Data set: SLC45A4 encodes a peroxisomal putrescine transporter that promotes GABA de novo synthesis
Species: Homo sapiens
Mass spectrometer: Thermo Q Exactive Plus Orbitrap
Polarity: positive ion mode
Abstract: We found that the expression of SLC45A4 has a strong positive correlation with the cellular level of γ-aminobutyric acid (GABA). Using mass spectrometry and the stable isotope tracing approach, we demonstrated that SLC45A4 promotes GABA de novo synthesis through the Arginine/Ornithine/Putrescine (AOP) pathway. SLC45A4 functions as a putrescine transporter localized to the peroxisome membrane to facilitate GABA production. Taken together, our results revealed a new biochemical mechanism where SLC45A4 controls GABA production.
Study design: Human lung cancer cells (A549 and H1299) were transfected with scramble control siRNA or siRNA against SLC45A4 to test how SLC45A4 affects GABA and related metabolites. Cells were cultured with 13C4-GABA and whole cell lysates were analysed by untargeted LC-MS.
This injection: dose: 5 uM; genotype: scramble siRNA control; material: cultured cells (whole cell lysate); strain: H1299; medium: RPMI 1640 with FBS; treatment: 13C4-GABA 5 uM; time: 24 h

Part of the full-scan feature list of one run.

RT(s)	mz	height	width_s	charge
232	175.001	1.3e5	30	-
232	118.065	5.0e4	127	-
232	270.279	3.4e4	127	-
233	186.043	4.1e4	38	-
233	157.974	1.6e5	31	-
233	203.995	8.6e4	26	-
233	233.157	5.8e4	13	-
233	207.992	3.8e4	24	-
233	91.054	3.2e4	16	-
233	202.994	1.2e5	31	-
233	256.984	5.8e4	23	-
233	199.957	5.5e4	37	-
234	264.054	1.1e5	14	-
234	159.970	5.6e4	31	-
234	208.075	3.5e4	29	-
234	103.055	3.2e4	14	-
236	314.922	3.3e4	24	-
237	173.078	1.2e5	38	-
237	176.996	5.1e4	31	-
237	260.044	4.2e4	38	-
238	201.026	1.2e5	40	-
238	104.993	2.1e5	26	-
238	103.062	9.6e4	19	-
238	193.002	3.1e4	57	-
239	208.990	1.8e5	30	-
239	166.054	1.6e5	44	-
239	206.077	2.1e5	38	-
239	139.018	5.5e4	38	-
239	169.105	4.1e4	14	-
239	205.998	3.4e4	23	-
240	154.005	1.0e5	38	-
240	165.965	5.3e4	27	-
240	167.964	3.7e4	24	-
240	143.995	1.1e5	40	-
240	205.993	4.3e4	27	-
240	116.986	3.4e4	45	-
241	206.992	2.8e5	27	-
241	124.024	2.6e5	37	1
241	184.045	2.5e5	37	-
241	142.035	1.3e5	27	-
241	183.024	1.0e5	41	-
241	163.968	9.8e4	26	-
241	282.013	8.9e4	31	-
241	112.979	5.3e4	37	-
241	141.998	3.7e4	36	-
241	315.963	3.4e4	13	-
241	142.976	3.2e4	23	-
241	158.996	9.1e4	37	-
241	299.970	8.2e4	28	-
241	97.992	4.2e4	36	-
241	158.972	4.1e4	30	-
242	141.005	2.1e5	40	-
242	225.072	2.0e5	38	-
242	339.017	2.0e5	30	-
242	206.027	1.4e5	23	-
242	255.980	9.7e4	39	-
242	256.964	7.2e4	25	-
242	297.007	6.6e4	26	-
242	183.032	5.7e4	40	-
242	168.052	4.4e4	31	-
242	240.002	3.7e4	32	-
242	325.019	3.3e4	17	-
242	242.052	8.8e4	39	-
242	322.989	4.8e4	35	-
242	239.977	4.0e4	22	-
243	225.029	1.5e5	26	-
243	340.996	6.5e4	22	-
243	323.039	1.2e5	29	-
243	202.056	5.6e4	39	-
243	204.016	4.4e4	38	-
243	126.022	4.3e4	35	-
243	227.069	3.7e4	38	-
244	338.967	1.2e5	38	-
244	184.003	2.7e5	27	-
244	168.025	4.4e4	24	-
244	341.991	3.4e4	13	-
244	379.993	4.6e4	34	-
246	110.060	4.2e4	235	-
247	213.970	3.2e4	35	-
248	238.937	4.9e4	40	-
250	420.970	3.3e4	30	-
251	88.051	5.8e4	6	-
255	121.124	5.3e4	6	-
256	244.092	1.4e5	10	-
256	112.051	8.8e4	11	-
256	166.667	1.7e5	50	-
256	230.070	4.3e4	13	-
257	233.078	5.5e4	112	-
257	384.207	4.8e4	42	-
257	334.054	3.9e4	14	-
257	236.074	3.4e4	15	-
258	271.096	1.1e5	14	-
258	116.107	7.9e4	38	-
258	383.203	2.4e5	69	-
258	416.373	9.9e4	92	-
258	293.078	8.6e4	15	-
258	255.118	6.0e4	15	-
258	410.040	3.8e4	14	-
259	87.056	6.6e4	260	-
259	313.835	6.4e4	35	-
262	322.185	2.4e5	98	-
262	365.135	6.2e4	35	-
263	129.102	1.1e5	21	-
264	249.206	3.6e4	97	-
266	337.104	6.8e4	71	-
267	247.004	7.4e4	27	-
267	306.263	4.0e4	91	-
267	261.109	1.8e5	63	-
267	102.128	1.6e5	139	-
267	323.189	4.0e4	79	-
267	247.154	3.3e4	87	-
267	142.122	3.2e4	125	-
268	279.919	7.1e4	102	-
268	89.071	1.5e5	127	-
268	320.341	5.5e4	33	-
268	252.180	5.0e4	114	-
269	324.216	6.9e4	35	-
269	207.989	7.6e4	12	-
269	128.953	6.0e4	29	-
269	248.965	5.3e4	11	-
269	90.092	1.5e5	29	-
269	313.333	1.4e5	36	-
269	235.154	6.9e4	127	-
269	152.056	4.3e4	12	-
270	299.110	5.1e4	34	-
270	115.118	1.2e5	38	-
270	191.164	4.9e4	37	-
270	180.159	3.2e4	86	-
271	167.013	2.1e5	20	-
271	284.098	1.6e5	12	-
271	149.013	5.3e4	57	-
271	160.133	4.7e4	25	-
271	151.035	3.3e4	16	-
271	284.185	2.3e5	98	-
271	159.659	1.8e5	22	2
271	353.000	5.6e4	14	-
271	238.165	3.6e4	162	-
272	125.986	6.9e4	16	-
272	114.128	6.5e4	49	-
272	91.053	3.2e4	38	-
272	285.990	3.7e4	10	-
272	186.185	3.3e4	57	-
273	217.107	1.7e5	117	-
273	292.991	8.3e4	8	-
273	236.038	6.9e4	8	-
273	211.096	5.8e4	195	-
273	306.080	4.2e4	11	-
273	285.188	4.0e4	76	-
273	210.989	3.8e4	8	-
273	280.175	3.6e4	80	-
273	142.086	3.3e4	68	-
273	89.079	6.9e4	115	-
273	172.133	4.1e4	159	-
273	383.011	3.9e4	7	-
273	135.003	3.8e4	7	-
274	128.057	3.2e4	10	-
274	252.015	1.2e5	7	-
274	195.011	6.7e4	8	-
274	328.001	6.6e4	8	-
274	398.988	5.6e4	6	-
275	277.014	3.7e4	9	-
275	329.980	3.6e4	11	-
275	245.095	4.6e4	7	-
276	368.977	7.9e4	12	-
277	388.211	2.8e5	98	-
277	437.345	4.4e4	73	-
277	196.118	3.3e4	183	-
280	186.112	4.0e4	172	-
280	431.383	2.1e5	68	-
280	436.341	1.5e5	65	-
280	89.035	9.6e4	11	-
280	211.039	4.3e4	8	-
280	167.169	4.1e4	51	-
282	537.878	4.4e4	21	-
283	230.070	5.9e4	15	-
283	271.096	1.2e5	18	-
283	293.078	8.5e4	15	-
283	80.050	3.3e4	151	-
283	389.214	7.2e4	73	-
283	262.164	4.1e4	96	-
283	236.074	3.6e4	15	-
283	289.248	3.1e4	43	-
284	225.196	3.2e4	154	-
284	255.118	6.1e4	17	-
284	334.054	3.4e4	15	-
285	87.100	8.4e4	16	-
285	571.931	6.1e4	21	-
285	464.373	3.3e4	62	-
285	145.133	3.2e4	67	-
287	432.387	6.2e4	69	-
287	353.116	3.3e4	12	-
290	265.176	3.8e4	89	-
290	242.099	1.1e5	8	-
290	166.122	8.8e4	9	-
290	158.117	4.4e4	16	-
290	299.091	4.1e4	8	-
291	172.097	5.1e4	182	-
291	218.154	3.5e4	123	-
293	229.068	3.3e4	113	-
293	254.159	3.6e4	36	-
